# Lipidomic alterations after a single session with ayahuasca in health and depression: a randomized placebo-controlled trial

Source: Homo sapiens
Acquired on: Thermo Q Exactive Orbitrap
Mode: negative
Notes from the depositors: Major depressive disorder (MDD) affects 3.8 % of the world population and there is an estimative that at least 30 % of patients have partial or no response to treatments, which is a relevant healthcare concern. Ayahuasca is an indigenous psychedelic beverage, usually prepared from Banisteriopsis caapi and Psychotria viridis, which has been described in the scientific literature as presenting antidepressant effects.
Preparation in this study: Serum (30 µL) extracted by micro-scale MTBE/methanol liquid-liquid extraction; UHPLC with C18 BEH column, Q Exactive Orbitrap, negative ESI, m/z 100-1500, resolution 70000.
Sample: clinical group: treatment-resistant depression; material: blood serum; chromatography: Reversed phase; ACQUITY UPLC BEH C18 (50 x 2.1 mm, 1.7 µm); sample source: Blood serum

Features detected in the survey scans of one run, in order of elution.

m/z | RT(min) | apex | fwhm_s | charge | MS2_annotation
351.221 | 4.02 | 1.7e6 | 8 | 1 |
413.222 | 4.02 | 6.5e5 | 8 | 1 |
377.236 | 4.44 | 2.9e6 | 7 | 1 |
363.252 | 4.44 | 2.6e6 | 7 | 1 |
439.238 | 4.44 | 7.5e5 | 7 | 1 |
281.249 | 4.46 | 7.2e7 | 7 | 1 |
143.108 | 4.47 | 1.3e6 | 40 | - | C8H15O2-
269.249 | 4.94 | 1.5e6 | 7 | 1 |
389.309 | 5.16 | 1.8e6 | 60 | - |
375.185 | 5.17 | 1.2e6 | 7 | 1 |
389.291 | 5.22 | 1.4e7 | 6 | 1 |
365.246 | 5.22 | 1.3e6 | 5 | 1 |
695.312 | 5.23 | 3.6e6 | 6 | 1 |
546.259 | 5.34 | 7.4e5 | 58 | - |
380.033 | 5.41 | 6.3e5 | 10 | 1 |
441.263 | 5.42 | 1.2e7 | 9 | 1 |
112.986 | 5.42 | 1.2e6 | 61 | - |
489.248 | 5.42 | 7.9e5 | 12 | - |
311.169 | 5.43 | 1.5e6 | 7 | 1 |
353.014 | 5.43 | 8.5e5 | 9 | 1 |
365.246 | 5.44 | 3.2e7 | 6 | 1 |
375.275 | 5.44 | 8.3e6 | 6 | 1 |
317.037 | 5.44 | 1.6e6 | 6 | - |
244.997 | 5.44 | 9.5e5 | 252 | - |
377.058 | 5.44 | 8.6e5 | 6 | 1 |
389.088 | 5.44 | 6.6e5 | 6 | 1 |
389.291 | 5.45 | 3.4e8 | 6 | 1 |
451.292 | 5.45 | 2.5e6 | 7 | 1 |
297.153 | 5.45 | 6.5e5 | 9 | - |
293.176 | 5.45 | 6.1e5 | 8 | - |
124.991 | 5.48 | 2.2e6 | 9 | - |
537.347 | 5.48 | 1.2e6 | 6 | - |
444.262 | 5.48 | 1.1e6 | 9 | 1 |
339.200 | 5.48 | 9.3e5 | 7 | 1 |
519.279 | 5.51 | 7.8e5 | 6 | 1 |
578.346 | 5.60 | 1.4e6 | 9 | 1 |
313.931 | 5.83 | 1.6e6 | 115 | - |
283.264 | 5.87 | 3.7e7 | 7 | 1 |
379.252 | 5.87 | 1.3e6 | 7 | 1 |
365.267 | 5.87 | 1.3e6 | 7 | 1 |
146.966 | 5.88 | 1.8e7 | 114 | - |
286.912 | 5.93 | 1.6e6 | 156 | - |
235.954 | 5.94 | 9.1e5 | 118 | - |
169.929 | 6.11 | 1.0e6 | 114 | - |
167.932 | 6.12 | 3.2e6 | 114 | - |
403.306 | 6.33 | 7.5e5 | 7 | 1 |
554.346 | 6.38 | 8.4e5 | 11 | 1 |
288.909 | 6.63 | 6.7e5 | 118 | - |
554.346 | 7.04 | 6.7e6 | 11 | 1 |
417.322 | 7.10 | 8.3e6 | 7 | 1 |
393.278 | 7.10 | 8.7e5 | 7 | 1 |
112.986 | 7.17 | 9.8e5 | 108 | - |
119.947 | 7.18 | 1.0e6 | 116 | - |
580.362 | 7.26 | 8.8e5 | 12 | 1 |
441.263 | 7.43 | 1.2e7 | 9 | 1 |
112.986 | 7.43 | 1.4e6 | 7 | - |
519.279 | 7.43 | 1.4e6 | 11 | 1 |
540.321 | 7.43 | 5.8e5 | 12 | - |
353.014 | 7.44 | 1.0e6 | 9 | 1 |
420.297 | 7.46 | 9.3e5 | 8 | 1 |
417.322 | 7.47 | 1.8e8 | 7 | 1 |
380.032 | 7.47 | 7.1e5 | 9 | - | C16H9F3N3O3S-
393.278 | 7.48 | 2.3e7 | 7 | 1 |
403.307 | 7.48 | 5.5e6 | 7 | 1 |
124.991 | 7.48 | 1.7e6 | 7 | - |
618.299 | 7.48 | 6.0e5 | 8 | - |
146.966 | 7.60 | 1.6e7 | 41 | - |
167.932 | 7.60 | 2.3e6 | 33 | - |
169.929 | 7.67 | 7.3e5 | 31 | - |
762.585 | 8.11 | 1.4e6 | 37 | - |
311.295 | 8.12 | 6.4e5 | 9 | 1 |
761.582 | 8.15 | 2.7e6 | 38 | - |
546.259 | 8.15 | 2.0e6 | 57 | 1 |
491.244 | 8.15 | 7.7e5 | 71 | 1 |
845.612 | 8.15 | 6.8e5 | 40 | - |
857.519 | 8.21 | 6.0e5 | 6 | 1 |
468.282 | 8.26 | 3.8e7 | 86 | 1 |
844.608 | 8.26 | 1.2e6 | 51 | - | PC 36:2, C44H84NO8P [M+CH3COO]-
490.251 | 8.26 | 5.9e5 | 73 | - |
519.240 | 8.27 | 1.5e6 | 50 | - |
833.519 | 8.27 | 6.5e5 | 6 | 1 |
470.279 | 8.34 | 2.3e6 | 82 | 1 |
520.241 | 8.34 | 5.5e5 | 62 | - |
465.280 | 8.39 | 8.3e5 | 14 | - |
479.224 | 8.44 | 9.6e5 | 7 | 1 |
443.247 | 8.45 | 4.6e6 | 7 | 1 |
506.243 | 8.45 | 6.1e5 | 7 | - |
503.213 | 8.46 | 7.2e5 | 7 | 1 |
465.273 | 8.48 | 1.3e6 | 26 | - |
389.309 | 8.52 | 8.8e6 | 59 | - |
661.526 | 8.52 | 9.7e5 | 29 | - |
543.285 | 8.54 | 2.2e6 | 68 | - |
465.335 | 8.57 | 1.1e6 | 26 | 1 |
390.313 | 8.62 | 2.2e6 | 56 | - |
453.298 | 8.63 | 6.1e5 | 12 | - |
445.354 | 8.66 | 6.0e6 | 5 | 1 |
683.594 | 8.67 | 9.9e5 | 49 | - |
835.535 | 8.68 | 8.6e5 | 5 | 1 | PI 34:1, C43H81O13P [M-H]-
494.341 | 8.69 | 1.6e6 | 102 | 1 |
469.311 | 8.69 | 6.8e5 | 39 | - |
124.991 | 8.72 | 2.1e6 | 67 | - |
489.247 | 8.73 | 1.8e6 | 79 | - |
372.304 | 8.73 | 8.2e5 | 6 | 1 |
396.348 | 8.74 | 1.7e6 | 7 | 1 |
496.313 | 8.74 | 7.8e5 | 120 | - |
690.561 | 8.74 | 6.3e5 | 42 | - |
618.299 | 8.76 | 4.9e6 | 91 | 1 |
591.280 | 8.76 | 4.7e6 | 53 | 1 |
519.279 | 8.76 | 3.4e6 | 77 | 1 |
441.263 | 8.77 | 2.4e7 | 74 | 1 |
405.286 | 8.77 | 6.8e6 | 74 | - |
112.986 | 8.77 | 1.9e6 | 52 | - |
539.325 | 8.77 | 7.6e5 | 45 | - |
465.352 | 8.77 | 6.9e5 | 66 | - |
885.550 | 8.79 | 3.8e6 | 6 | 1 |
580.339 | 8.79 | 7.5e5 | 6 | 1 |
689.558 | 8.80 | 1.4e6 | 41 | - |
483.264 | 8.80 | 7.6e5 | 62 | - |
517.266 | 8.82 | 8.7e5 | 6 | 1 |
861.550 | 8.83 | 1.6e6 | 6 | 1 | PI 36:2, C45H83O13P [M-H]-
279.918 | 8.83 | 1.2e6 | 6 | - | C2F6NO4S2-
547.313 | 8.83 | 7.4e5 | 57 | - |
465.280 | 8.84 | 1.2e6 | 38 | 1 |
465.335 | 8.92 | 1.2e6 | 4 | - |
451.292 | 9.02 | 1.5e7 | 71 | 1 |
444.263 | 9.02 | 2.5e6 | 74 | - |
555.303 | 9.02 | 2.3e6 | 97 | - |
465.307 | 9.03 | 2.5e8 | 71 | 1 |
564.344 | 9.03 | 2.2e6 | 6 | 1 |
406.289 | 9.03 | 1.7e6 | 71 | - |
544.286 | 9.03 | 9.2e5 | 64 | - |
603.251 | 9.03 | 7.0e5 | 49 | - |
543.229 | 9.03 | 5.7e5 | 44 | 1 |
507.478 | 9.03 | 5.6e5 | 15 | - |
493.339 | 9.06 | 4.4e6 | 108 | - |
468.308 | 9.07 | 3.9e6 | 69 | - |
453.289 | 9.08 | 9.2e5 | 59 | 1 |
509.353 | 9.11 | 5.8e5 | 25 | - |
864.576 | 9.15 | 2.4e6 | 25 | - | PC 38:6, C46H80NO8P [M+CH3COO]-
618.325 | 9.15 | 7.2e5 | 88 | - |
279.918 | 9.17 | 8.1e5 | 4 | - |
601.309 | 9.23 | 7.0e5 | 96 | - |
870.624 | 9.23 | 6.1e5 | 46 | 1 |
865.580 | 9.24 | 1.2e6 | 21 | 1 |
617.323 | 9.29 | 2.0e6 | 96 | - |
279.918 | 9.29 | 9.0e5 | 10 | - |
473.384 | 9.46 | 7.2e5 | 6 | 1 |
167.932 | 9.75 | 9.6e5 | 76 | - |
146.966 | 9.76 | 7.5e6 | 77 | - |
112.986 | 9.90 | 2.0e6 | 64 | - |
556.304 | 9.90 | 1.0e6 | 88 | - |
583.381 | 9.94 | 5.8e5 | 10 | - |
615.324 | 9.98 | 1.1e7 | 99 | 1 |
667.600 | 9.98 | 2.8e6 | 15 | 1 |
669.296 | 9.98 | 1.8e6 | 11 | 1 |
582.378 | 9.98 | 1.6e6 | 12 | - | LPC 18:0, C26H54NO7P [M+CH3COO]-
643.555 | 9.98 | 7.5e5 | 10 | - |
840.576 | 9.99 | 5.3e6 | 16 | 1 |
670.574 | 9.99 | 1.2e6 | 9 | 1 |
279.918 | 9.99 | 6.2e5 | 7 | - |
585.330 | 10.11 | 9.2e5 | 6 | 1 |
620.297 | 10.12 | 8.0e5 | 6 | - |
639.264 | 10.12 | 7.5e5 | 5 | 1 |
507.354 | 10.13 | 1.8e7 | 17 | 1 |
317.037 | 10.13 | 2.1e6 | 30 | - |
377.058 | 10.13 | 1.1e6 | 23 | 1 |
765.287 | 10.15 | 5.5e5 | 29 | - |
801.264 | 10.16 | 8.1e5 | 8 | 1 |
353.014 | 10.17 | 8.4e5 | 73 | - |
229.038 | 10.17 | 5.5e5 | 142 | - |
510.329 | 10.18 | 1.7e6 | 55 | 1 |
483.310 | 10.18 | 1.3e6 | 46 | 1 |
137.027 | 10.22 | 5.7e5 | 4 | - |
501.416 | 10.23 | 6.9e5 | 6 | 1 |
146.966 | 10.24 | 4.0e6 | 43 | - |
367.358 | 10.25 | 6.7e5 | 14 | 1 |
112.986 | 10.27 | 2.6e6 | 24 | - |
228.040 | 10.30 | 6.0e5 | 159 | - |
330.893 | 10.36 | 5.7e5 | 38 | - |
208.935 | 10.38 | 2.0e6 | 46 | - |
997.830 | 10.38 | 7.1e5 | 5 | 1 |
232.925 | 10.40 | 5.4e6 | 47 | - |
292.892 | 10.40 | 2.0e6 | 41 | - |
412.895 | 10.40 | 8.0e5 | 40 | - |
370.869 | 10.40 | 5.6e5 | 36 | - |
172.958 | 10.41 | 7.6e6 | 51 | - |
233.924 | 10.41 | 9.3e5 | 36 | - |
374.895 | 10.42 | 1.4e6 | 41 | - |
965.851 | 10.42 | 1.3e6 | 7 | 1 |
591.572 | 10.42 | 8.1e5 | 14 | - |
741.298 | 10.43 | 8.6e5 | 15 | - |
210.932 | 10.43 | 8.2e5 | 47 | - |
174.955 | 10.43 | 6.4e5 | 31 | - |
452.295 | 10.44 | 2.2e6 | 43 | - |
286.912 | 10.44 | 1.2e6 | 42 | - |
687.310 | 10.46 | 8.4e5 | 33 | - |
232.979 | 10.46 | 8.2e5 | 49 | - |
234.922 | 10.46 | 6.4e5 | 43 | - |
250.982 | 10.46 | 5.9e5 | 44 | - |
293.891 | 10.46 | 5.8e5 | 19 | - |
442.266 | 10.47 | 3.9e6 | 49 | - |
478.328 | 10.47 | 1.2e6 | 25 | - |
288.909 | 10.47 | 6.0e5 | 39 | - |
515.299 | 10.48 | 4.2e6 | 23 | - |
223.020 | 10.48 | 3.4e6 | 103 | - |
591.318 | 10.48 | 2.5e6 | 20 | - |
657.371 | 10.48 | 2.0e6 | 20 | 1 |
561.287 | 10.48 | 6.1e5 | 20 | 1 |
743.295 | 10.48 | 6.0e5 | 16 | 1 |
390.313 | 10.49 | 1.3e6 | 86 | - |
310.902 | 10.50 | 1.8e6 | 43 | - |
543.285 | 10.50 | 1.4e6 | 43 | 1 |
479.322 | 10.50 | 1.1e6 | 34 | - |
868.608 | 10.50 | 7.2e5 | 27 | - |
675.291 | 10.50 | 6.6e5 | 46 | 1 |
292.946 | 10.50 | 6.0e5 | 43 | - |
254.949 | 10.52 | 1.6e6 | 49 | - |
396.931 | 10.52 | 1.2e6 | 44 | 1 |
592.321 | 10.52 | 9.3e5 | 19 | - |
270.926 | 10.53 | 9.7e5 | 45 | - |
673.349 | 10.53 | 8.2e5 | 26 | - |
615.271 | 10.53 | 7.5e5 | 26 | - |
660.346 | 10.53 | 7.3e5 | 15 | - |
382.013 | 10.53 | 6.2e5 | 76 | - |
537.347 | 10.54 | 1.1e8 | 31 | 1 |
540.322 | 10.54 | 1.6e7 | 28 | 1 |
441.263 | 10.54 | 1.5e7 | 49 | - |
513.302 | 10.54 | 1.1e7 | 22 | 1 |
523.331 | 10.54 | 8.5e6 | 31 | 1 |
477.326 | 10.54 | 3.5e6 | 31 | - |
516.301 | 10.54 | 1.6e6 | 19 | - |
597.350 | 10.54 | 8.2e5 | 16 | 1 |
633.327 | 10.54 | 6.9e5 | 15 | - |
381.374 | 10.54 | 5.6e5 | 21 | - |
451.292 | 10.55 | 7.0e6 | 43 | - |
443.260 | 10.55 | 5.5e6 | 49 | 1 |
468.309 | 10.55 | 1.5e6 | 50 | 1 |
284.991 | 10.55 | 1.3e6 | 51 | - |
434.861 | 10.55 | 7.4e5 | 36 | - |
621.475 | 10.55 | 6.0e5 | 6 | - |
869.611 | 10.55 | 5.8e5 | 22 | - |
236.992 | 10.56 | 2.5e6 | 59 | - |
352.929 | 10.56 | 2.2e6 | 53 | - |
127.001 | 10.57 | 2.8e6 | 51 | - |
519.240 | 10.57 | 1.2e6 | 34 | - |
314.928 | 10.59 | 2.0e6 | 49 | - |
173.957 | 10.59 | 7.8e5 | 49 | - |
202.987 | 10.60 | 4.1e6 | 72 | - |
336.910 | 10.60 | 6.6e5 | 47 | - |
216.992 | 10.60 | 5.9e5 | 193 | - |
519.279 | 10.61 | 2.2e6 | 51 | 1 |
456.996 | 10.61 | 1.8e6 | 87 | - |
217.039 | 10.61 | 1.0e6 | 63 | - |
692.338 | 10.61 | 8.9e5 | 26 | - |
366.993 | 10.61 | 7.8e5 | 43 | - |
400.999 | 10.61 | 7.7e5 | 58 | - |
742.337 | 10.61 | 6.2e5 | 19 | 1 |
451.452 | 10.61 | 5.6e5 | 12 | - |
663.320 | 10.62 | 3.2e6 | 23 | - | C23H51F3N4O12P-
154.947 | 10.64 | 4.6e6 | 52 | - |
691.339 | 10.64 | 1.8e6 | 21 | - |
414.887 | 10.64 | 8.9e5 | 37 | - |
819.596 | 10.64 | 7.3e5 | 33 | - |
318.996 | 10.64 | 6.4e5 | 29 | - |
605.480 | 10.66 | 2.3e6 | 6 | 1 |
565.378 | 10.66 | 2.2e6 | 29 | 1 |
254.961 | 10.66 | 1.6e6 | 51 | - |
837.327 | 10.66 | 6.2e5 | 22 | - |
611.365 | 10.66 | 5.6e5 | 21 | - |
687.364 | 10.68 | 8.9e6 | 27 | 1 |
665.317 | 10.68 | 1.7e6 | 20 | 1 |
664.322 | 10.68 | 1.6e6 | 21 | - |
741.335 | 10.68 | 1.3e6 | 18 | - |
627.342 | 10.69 | 3.2e6 | 21 | 1 |
690.338 | 10.69 | 3.1e6 | 23 | - |
747.331 | 10.69 | 1.4e6 | 26 | 1 |
762.509 | 10.69 | 6.9e5 | 6 | 1 |
465.468 | 10.69 | 6.6e5 | 11 | - |
299.006 | 10.70 | 1.2e7 | 130 | - |
374.992 | 10.70 | 4.1e6 | 93 | - |
818.592 | 10.71 | 1.4e6 | 39 | - |
723.286 | 10.71 | 7.5e5 | 16 | 1 |
215.005 | 10.73 | 2.4e6 | 62 | - |
633.619 | 10.73 | 1.1e6 | 12 | 1 |
395.390 | 10.73 | 8.0e5 | 8 | 1 |
279.918 | 10.73 | 7.6e5 | 11 | - |
625.505 | 10.73 | 6.9e5 | 6 | - |
274.972 | 10.74 | 1.2e6 | 54 | - |
305.023 | 10.75 | 2.5e6 | 100 | - |
651.521 | 10.75 | 1.8e6 | 6 | 1 |
219.007 | 10.75 | 1.1e6 | 69 | - |
220.996 | 10.76 | 2.0e6 | 74 | - |
677.537 | 10.76 | 1.6e6 | 5 | 1 |
418.913 | 10.76 | 5.6e5 | 46 | - |
434.932 | 10.78 | 8.3e5 | 46 | - |
217.014 | 10.78 | 5.9e5 | 37 | - |
653.493 | 10.78 | 5.9e5 | 4 | - |
873.303 | 10.79 | 5.4e5 | 19 | - |
218.999 | 10.80 | 6.5e5 | 64 | - |
299.081 | 10.81 | 1.9e6 | 117 | - |
379.253 | 10.82 | 6.4e5 | 62 | - |
239.060 | 10.83 | 8.8e5 | 53 | - |
300.010 | 10.85 | 1.2e6 | 86 | - |
627.521 | 10.85 | 8.9e5 | 6 | 1 |
545.015 | 10.86 | 6.3e5 | 58 | - |
653.536 | 10.87 | 1.8e6 | 5 | 1 |
493.499 | 10.87 | 7.6e5 | 10 | 1 |
538.999 | 10.87 | 6.9e5 | 108 | - |
679.552 | 10.88 | 2.7e6 | 5 | 1 |
463.013 | 10.88 | 1.7e6 | 107 | - |
655.508 | 10.88 | 6.6e5 | 4 | 1 |
675.666 | 10.89 | 9.5e5 | 12 | 1 |
529.463 | 10.94 | 8.1e5 | 5 | 1 |
381.009 | 10.98 | 4.9e6 | 118 | - |
387.026 | 10.98 | 1.1e6 | 103 | - |
655.552 | 10.98 | 1.1e6 | 5 | 1 |
137.028 | 10.98 | 9.8e5 | 56 | - |
507.514 | 10.98 | 7.6e5 | 11 | 1 |
651.605 | 11.00 | 1.3e6 | 5 | 1 | C40H79N2O4-
609.386 | 11.00 | 8.9e5 | 21 | - |
423.421 | 11.01 | 7.0e5 | 8 | - |
706.636 | 11.01 | 5.5e5 | 5 | 1 |
279.918 | 11.03 | 9.9e5 | 7 | - |
717.713 | 11.04 | 9.3e5 | 9 | - |
535.546 | 11.07 | 7.4e5 | 10 | 1 |
198.052 | 11.07 | 7.2e5 | 96 | - |
714.509 | 11.09 | 5.6e5 | 6 | 1 |
858.567 | 11.10 | 9.2e5 | 16 | - |
708.651 | 11.10 | 7.0e5 | 6 | 1 |
935.594 | 11.11 | 1.0e6 | 14 | - |
549.561 | 11.11 | 9.1e5 | 9 | 1 |
1039.529 | 11.11 | 7.6e5 | 13 | 1 |
773.598 | 11.11 | 7.0e5 | 5 | - |
389.273 | 11.12 | 1.2e6 | 5 | 1 |
830.549 | 11.13 | 3.0e6 | 15 | - |
856.561 | 11.13 | 2.9e6 | 16 | - |
831.545 | 11.15 | 2.8e6 | 16 | 1 |
793.567 | 11.15 | 1.5e6 | 14 | 1 |
279.918 | 11.15 | 1.0e6 | 6 | - |
908.565 | 11.15 | 6.6e5 | 13 | - |
759.760 | 11.15 | 6.3e5 | 11 | 1 |
198.048 | 11.16 | 6.0e5 | 75 | - |
853.591 | 11.17 | 1.0e7 | 16 | 1 |
829.546 | 11.17 | 4.6e6 | 17 | - |
1041.529 | 11.17 | 7.9e5 | 11 | - |
936.596 | 11.17 | 6.7e5 | 16 | - |
857.567 | 11.18 | 1.9e6 | 16 | - |
907.562 | 11.18 | 1.1e6 | 15 | - |
577.593 | 11.21 | 6.7e5 | 7 | 1 |
979.561 | 11.22 | 7.0e5 | 12 | - |
903.585 | 11.25 | 1.2e6 | 16 | - |
830.588 | 11.25 | 1.1e6 | 15 | 1 |
985.598 | 11.25 | 1.0e6 | 16 | - |
895.638 | 11.25 | 8.9e5 | 12 | 1 |
591.608 | 11.25 | 7.3e5 | 9 | 1 |
858.618 | 11.25 | 5.6e5 | 13 | - |
929.604 | 11.27 | 1.0e6 | 16 | 1 |
722.514 | 11.28 | 8.4e5 | 10 | 1 |
865.607 | 11.28 | 8.4e5 | 19 | 1 |
779.589 | 11.30 | 8.4e6 | 22 | - |
753.568 | 11.30 | 4.4e6 | 17 | - |
829.585 | 11.30 | 1.8e6 | 12 | - |
902.588 | 11.30 | 1.4e6 | 13 | - |
986.599 | 11.30 | 7.0e5 | 16 | - |
904.586 | 11.30 | 6.9e5 | 17 | - |
801.807 | 11.30 | 5.6e5 | 9 | 1 |
775.613 | 11.31 | 6.0e7 | 18 | 1 |
925.630 | 11.31 | 4.5e6 | 17 | 1 |
761.598 | 11.31 | 1.9e6 | 22 | 1 |
803.645 | 11.31 | 1.6e6 | 17 | - |
857.616 | 11.31 | 7.7e5 | 14 | - |
928.599 | 11.33 | 1.4e6 | 17 | - |
979.605 | 11.33 | 7.3e5 | 9 | 1 |
619.640 | 11.33 | 5.6e5 | 9 | 1 |
778.588 | 11.34 | 1.4e7 | 22 | - |
197.049 | 11.34 | 1.2e7 | 129 | - | C6H13O5S-
754.570 | 11.34 | 2.1e6 | 17 | 1 |
901.586 | 11.34 | 1.9e6 | 16 | - |
715.585 | 11.34 | 1.5e6 | 14 | 1 |
751.569 | 11.35 | 8.9e6 | 18 | 1 |
780.591 | 11.35 | 3.5e6 | 19 | 1 |
804.647 | 11.40 | 1.1e6 | 16 | - |
279.918 | 11.42 | 8.3e5 | 19 | - |
393.268 | 11.43 | 7.3e5 | 89 | - |
137.028 | 11.53 | 8.0e5 | 44 | - |
365.267 | 11.72 | 1.4e6 | 136 | - |
407.187 | 11.74 | 1.1e6 | 119 | - |
297.280 | 11.76 | 5.6e5 | 98 | - |
255.197 | 11.81 | 1.5e6 | 104 | - |
199.170 | 11.83 | 1.8e6 | 126 | - | C12H23O2-
659.550 | 11.83 | 7.7e5 | 108 | - |
279.918 | 11.85 | 1.0e6 | 5 | - |
155.071 | 11.85 | 6.3e5 | 125 | - |
192.139 | 11.88 | 5.7e5 | 95 | - |
317.161 | 11.89 | 7.9e5 | 93 | - |
259.155 | 11.89 | 6.1e5 | 86 | - |
381.337 | 11.91 | 8.2e5 | 82 | - |
283.264 | 11.95 | 1.8e7 | 124 | 1 |
299.259 | 11.96 | 3.0e6 | 108 | - |
257.140 | 11.96 | 6.6e5 | 112 | - |
